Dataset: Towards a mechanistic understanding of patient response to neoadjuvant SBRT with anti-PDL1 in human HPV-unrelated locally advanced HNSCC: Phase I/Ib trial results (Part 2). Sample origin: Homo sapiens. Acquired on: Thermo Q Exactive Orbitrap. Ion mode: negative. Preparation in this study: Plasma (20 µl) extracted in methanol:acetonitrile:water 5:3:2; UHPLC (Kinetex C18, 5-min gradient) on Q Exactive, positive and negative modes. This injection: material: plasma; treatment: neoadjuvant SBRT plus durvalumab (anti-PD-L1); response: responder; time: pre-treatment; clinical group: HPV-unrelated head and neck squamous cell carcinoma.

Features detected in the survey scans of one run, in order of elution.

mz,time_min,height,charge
88.003,1.41,5.5e4,-
87.018,1.41,4.9e4,-
160.892,1.41,4.6e4,-
206.861,1.41,4.1e4,-
140.985,1.41,4.0e4,-
155.001,1.41,3.7e4,-
156.894,1.41,3.7e4,-
174.889,1.41,2.9e4,-
141.029,1.41,2.7e4,-
270.812,1.41,2.4e4,-
150.888,1.41,1.9e4,-
309.823,1.41,1.8e4,-
192.927,1.41,1.8e4,-
176.949,1.41,1.1e4,-
190.928,1.41,1.0e4,-
118.931,1.41,9.5e3,-
153.867,1.41,8.5e3,-
137.054,1.41,8.0e3,-
205.072,1.41,7.8e3,-
129.018,1.41,7.7e3,-
210.900,1.41,7.2e3,-
172.141,1.41,6.6e3,-
146.071,1.41,6.4e3,-
112.026,1.41,5.9e3,-
170.081,1.41,5.7e3,-
134.024,1.41,5.3e3,-
126.038,1.41,5.2e3,-
257.925,1.41,5.2e3,-
292.945,1.41,4.8e3,-
169.122,1.41,4.7e3,-
158.046,1.41,4.6e3,-
132.944,1.41,4.1e3,-
138.055,1.41,4.1e3,-
90.018,1.42,3.7e4,-
88.987,1.42,3.6e4,-
161.893,1.42,2.5e4,-
73.015,1.42,2.3e4,-
170.056,1.42,1.2e4,-
89.924,1.42,8.0e3,-
188.905,1.42,4.7e3,-
118.028,1.42,4.6e3,-
118.925,1.43,2.5e4,-
144.019,1.43,8.1e3,-
299.802,1.44,2.2e4,-
171.076,1.44,5.2e3,-
102.932,1.44,5.0e3,-
153.091,1.44,4.9e3,-
255.087,1.45,1.9e4,-
162.055,1.45,4.6e3,-
159.030,1.46,8.1e3,-
124.998,1.46,7.1e3,-
264.836,1.46,6.9e3,-
143.035,1.46,4.7e3,-
117.044,1.46,5.6e3,-
222.976,1.46,4.7e3,-
79.016,1.48,5.8e3,-
165.055,1.49,1.9e4,-
106.016,1.49,3.9e3,-
162.018,1.50,4.8e3,-
269.060,1.51,8.8e3,-
103.002,1.52,4.4e4,-
346.993,1.52,2.0e4,-
182.027,1.52,1.3e4,-
158.955,1.52,1.2e4,-
116.070,1.52,8.3e3,-
115.001,1.52,7.3e3,-
139.039,1.52,5.8e3,-
197.903,1.52,5.5e3,-
213.149,1.52,5.4e3,-
152.886,1.52,5.3e3,-
150.001,1.52,4.9e3,-
176.983,1.52,4.2e3,-
124.058,1.52,4.1e3,-
76.986,1.53,4.7e4,-
260.023,1.53,3.2e4,-
172.957,1.53,2.4e4,-
192.928,1.53,1.5e4,-
144.040,1.53,8.0e3,-
173.103,1.53,5.7e3,-
83.012,1.53,5.6e3,-
201.077,1.53,4.8e3,-
173.056,1.53,4.6e3,-
142.061,1.53,4.4e3,-
168.077,1.53,5.8e3,-
126.934,1.53,4.2e3,-
151.014,1.54,5.8e3,-
391.021,1.55,4.2e3,-
91.029,1.56,1.9e5,-
243.909,1.56,1.1e4,-
156.040,1.56,1.1e4,-
345.001,1.56,1.0e4,-
196.905,1.56,5.8e3,-
121.941,1.56,5.5e3,-
261.942,1.56,4.7e3,-
144.065,1.56,4.5e3,-
142.899,1.57,6.3e4,-
197.807,1.57,1.9e4,-
195.810,1.57,1.5e4,-
227.916,1.57,1.5e4,-
196.910,1.57,1.2e4,-
165.836,1.57,1.0e4,-
163.839,1.57,1.0e4,-
123.008,1.57,6.8e3,-
224.938,1.57,4.9e3,-
171.040,1.57,4.7e3,-
131.035,1.57,1.1e4,-
210.925,1.57,8.9e3,-
311.071,1.57,8.2e3,-
218.959,1.57,6.8e3,-
172.141,1.57,5.8e3,-
130.065,1.57,5.4e3,-
109.998,1.57,5.3e3,-
130.094,1.57,4.9e3,-
114.029,1.59,1.2e4,-
188.985,1.59,9.4e3,-
134.071,1.59,5.7e3,-
158.089,1.59,5.4e3,-
118.965,1.60,2.3e4,-
204.943,1.60,8.8e3,-
140.001,1.60,8.2e3,-
115.002,1.60,7.7e3,-
216.853,1.60,6.7e3,-
162.055,1.60,6.7e3,-
90.970,1.60,5.9e3,-
207.945,1.60,5.8e3,-
192.077,1.60,5.6e3,-
290.775,1.60,4.9e3,-
78.917,1.61,1.0e4,-
126.934,1.61,6.1e3,-
222.955,1.62,9.2e3,-
214.948,1.62,8.4e3,-
171.076,1.62,5.2e3,-
211.882,1.62,5.2e3,-
146.960,1.63,1.0e5,-
96.019,1.63,2.2e4,-
136.931,1.63,1.1e4,-
106.013,1.63,9.1e3,-
144.029,1.63,7.2e3,-
129.017,1.63,6.5e3,-
148.039,1.63,5.9e3,-
130.050,1.63,1.0e4,-
194.056,1.63,7.4e3,-
126.038,1.63,5.6e3,-
86.006,1.63,5.0e3,-
344.997,1.64,9.1e3,-
94.970,1.64,9.0e3,-
256.959,1.65,1.0e4,-
107.925,1.65,6.3e3,-
131.000,1.65,5.5e3,-
128.958,1.66,9.6e4,-
116.034,1.66,5.3e4,-
102.018,1.66,5.0e4,-
117.018,1.66,3.1e4,-
142.974,1.66,2.7e4,-
157.011,1.66,1.8e4,-
100.963,1.66,1.6e4,-
99.027,1.66,1.4e4,-
162.933,1.66,1.2e4,-
194.923,1.66,9.5e3,-
166.923,1.66,9.3e3,-
189.974,1.66,8.7e3,-
153.054,1.66,6.4e3,-
76.957,1.66,6.0e3,-
105.029,1.66,6.0e3,-
377.005,1.66,5.9e3,-
109.014,1.66,5.5e3,-
112.026,1.66,5.0e3,-
128.003,1.67,7.6e3,-
76.011,1.67,6.1e3,-
168.951,1.67,6.0e3,-
232.975,1.67,4.9e3,-
127.995,1.67,4.1e3,-
91.002,1.67,1.9e4,-
234.923,1.67,7.9e3,-
177.041,1.67,6.9e3,-
391.021,1.67,6.0e3,-
206.897,1.67,5.5e3,-
154.995,1.67,5.3e3,-
176.969,1.67,4.9e3,-
123.979,1.67,4.7e3,-
73.039,1.68,3.8e4,-
180.972,1.68,1.4e4,-
178.942,1.68,1.1e4,-
171.001,1.68,7.0e3,-
97.028,1.68,6.7e3,-
75.027,1.68,5.3e3,-
232.921,1.68,4.7e3,-
162.019,1.69,4.4e3,-
119.946,1.70,9.8e3,-
178.948,1.70,7.1e3,-
192.964,1.70,6.1e3,-
130.956,1.71,7.8e3,-
167.056,1.71,5.1e3,-
130.086,1.72,2.8e4,-
95.024,1.72,1.8e5,-
110.035,1.72,1.4e5,-
100.039,1.72,6.9e4,-
164.071,1.72,6.6e4,-
131.070,1.72,5.9e4,-
140.045,1.72,5.3e4,-
229.108,1.72,4.0e4,-
139.050,1.72,3.6e4,-
244.931,1.72,3.2e4,-
134.046,1.72,2.7e4,-
213.113,1.73,1.6e5,-
93.033,1.73,1.6e5,-
287.044,1.73,1.4e5,-
261.041,1.73,1.4e5,-
137.023,1.73,1.4e5,-
136.050,1.73,1.4e5,-
122.035,1.73,1.3e5,-
130.065,1.73,1.3e5,-
101.059,1.73,1.2e5,-
232.059,1.73,1.2e5,-
173.990,1.73,1.1e5,-
72.008,1.73,9.5e4,-
243.123,1.73,8.5e4,-
189.112,1.73,8.0e4,-
105.044,1.73,7.9e4,-
114.018,1.73,7.7e4,-
261.134,1.73,7.5e4,-
100.932,1.73,6.6e4,-
185.081,1.73,6.3e4,-
71.012,1.73,5.7e4,-
137.034,1.73,5.7e4,-
101.034,1.73,5.6e4,-
98.034,1.73,5.2e4,-
114.933,1.73,5.0e4,-
65.997,1.73,4.4e4,-
156.066,1.73,4.2e4,-
245.139,1.73,3.9e4,-
112.039,1.73,3.8e4,-
163.039,1.73,3.8e4,-
133.039,1.73,3.5e4,-
242.139,1.73,3.4e4,-
94.028,1.73,3.4e4,-
164.045,1.73,3.3e4,-
273.134,1.73,3.2e4,-
92.973,1.73,3.1e4,-
110.023,1.73,2.9e4,-
111.055,1.73,2.7e4,-
81.044,1.73,2.5e4,-
217.107,1.73,2.5e4,-
192.927,1.73,2.2e4,-
259.119,1.73,2.2e4,-
175.096,1.73,2.2e4,-
199.170,1.73,2.1e4,-
141.054,1.73,1.9e4,-
112.014,1.73,1.9e4,-
126.055,1.73,1.9e4,-
67.029,1.73,1.7e4,-
125.023,1.73,1.7e4,-
112.998,1.73,1.7e4,-
113.059,1.73,1.7e4,-
88.011,1.73,1.7e4,-
167.070,1.73,1.6e4,-
170.081,1.73,1.4e4,-
140.034,1.73,1.4e4,-
159.938,1.73,1.4e4,-
142.065,1.73,1.7e5,-
143.070,1.73,1.3e5,-
233.067,1.73,1.1e5,-
273.107,1.73,1.1e5,-
226.067,1.73,7.3e4,-
345.155,1.73,5.8e4,-
253.108,1.73,5.0e4,-
156.102,1.73,3.7e4,-
227.201,1.73,1.7e4,-
190.948,1.74,1.6e5,-
155.070,1.74,1.4e5,-
153.018,1.74,1.2e5,-
525.270,1.74,1.2e5,-
245.067,1.74,1.0e5,-
262.620,1.74,9.4e4,-
186.055,1.74,9.2e4,1
258.171,1.74,8.8e4,-
145.086,1.74,7.1e4,-
302.660,1.74,6.4e4,-
135.044,1.74,5.6e4,-
197.081,1.74,5.1e4,-
118.926,1.74,4.5e4,-
248.973,1.74,3.9e4,-
155.107,1.74,3.8e4,-
241.108,1.74,3.8e4,-
115.005,1.74,3.3e4,-
99.007,1.74,3.1e4,-
171.047,1.74,3.0e4,-
127.075,1.74,2.9e4,-
181.086,1.74,2.8e4,-
294.812,1.74,2.6e4,-
142.050,1.74,2.4e4,-
164.034,1.74,2.3e4,-
299.150,1.74,2.3e4,-
127.039,1.74,2.2e4,-
180.066,1.74,1.9e4,-
193.050,1.74,1.9e4,-
317.114,1.74,1.8e4,-
134.024,1.74,1.7e4,-
138.018,1.74,1.6e4,-
111.007,1.74,1.4e4,-
128.070,1.74,1.3e4,-
117.927,1.75,1.5e5,1
79.955,1.75,1.4e5,-
230.996,1.75,1.4e5,-
143.107,1.75,1.2e5,-
385.169,1.75,1.2e5,-
123.055,1.75,1.2e5,-
309.101,1.75,9.8e4,-
528.263,1.75,8.0e4,-
171.138,1.75,7.4e4,-
199.097,1.75,7.0e4,-
153.091,1.75,5.8e4,-
151.050,1.75,4.2e4,-
113.023,1.75,3.1e4,-
165.055,1.75,2.9e4,-
285.134,1.75,2.2e4,-
141.066,1.75,1.9e4,-
89.013,1.75,1.4e4,-
193.072,1.75,1.3e4,-
156.056,1.75,1.2e4,-
98.043,1.75,1.2e4,-
221.094,1.75,1.8e5,-
162.019,1.75,2.8e4,-
283.119,1.75,2.5e4,-
201.077,1.75,2.0e4,-
207.926,1.75,1.6e4,-
383.153,1.76,1.5e5,-
192.082,1.76,1.1e5,-
146.960,1.76,1.1e5,-
200.128,1.76,9.8e4,-
512.269,1.76,9.7e4,1
282.991,1.76,7.9e4,-
280.993,1.76,6.7e4,-
941.238,1.76,6.0e4,-
415.197,1.76,5.9e4,-
855.397,1.76,4.9e4,-
855.306,1.76,3.9e4,-
337.142,1.76,3.2e4,-
242.943,1.76,3.2e4,-
122.023,1.76,2.5e4,-
99.044,1.76,2.5e4,-
227.041,1.76,2.3e4,-
166.923,1.76,2.2e4,-
160.953,1.76,2.1e4,-
267.124,1.76,1.6e4,-
217.003,1.77,1.8e5,-
158.977,1.77,1.5e5,1
259.155,1.77,1.2e5,-
82.040,1.77,1.0e5,-
231.123,1.77,9.9e4,-
387.185,1.77,9.8e4,-
183.102,1.77,9.8e4,-
148.039,1.77,9.4e4,-
223.097,1.77,9.1e4,-
328.162,1.77,8.5e4,2
511.291,1.77,8.5e4,-
172.993,1.77,8.4e4,-
271.155,1.77,8.2e4,-
164.926,1.77,7.2e4,-
199.090,1.77,4.7e4,-
227.092,1.77,4.3e4,-
221.957,1.77,4.1e4,-
269.140,1.77,3.9e4,-
855.488,1.77,3.5e4,-
193.926,1.77,3.4e4,-
146.922,1.77,3.3e4,-
241.057,1.77,3.2e4,-
192.928,1.77,2.9e4,-
284.187,1.77,2.8e4,-
207.941,1.77,2.4e4,-
178.942,1.77,2.1e4,-
195.138,1.77,2.0e4,-
158.126,1.77,1.9e4,-
523.219,1.77,1.8e4,-
146.938,1.77,1.6e4,-
161.063,1.77,1.5e4,-
148.918,1.77,1.5e4,-
281.140,1.77,1.2e4,-
627.375,1.77,4.3e4,-
149.936,1.77,3.9e4,-
239.128,1.77,2.9e4,-
90.932,1.77,2.0e4,-
443.156,1.78,1.7e5,-
193.090,1.78,1.2e5,-
321.147,1.78,5.9e4,-
465.249,1.78,5.8e4,-
195.066,1.78,4.9e4,-
225.076,1.78,4.5e4,-
151.075,1.78,2.9e4,-
201.113,1.79,1.5e5,-
179.071,1.79,5.2e4,-
497.276,1.79,4.4e4,-
177.967,1.79,3.8e4,-
139.075,1.79,2.5e4,-
567.318,1.79,2.4e4,-
236.971,1.79,2.3e4,-
399.187,1.79,2.1e4,-
162.933,1.79,1.7e4,-
180.102,1.79,1.8e5,-
248.080,1.79,1.5e5,2
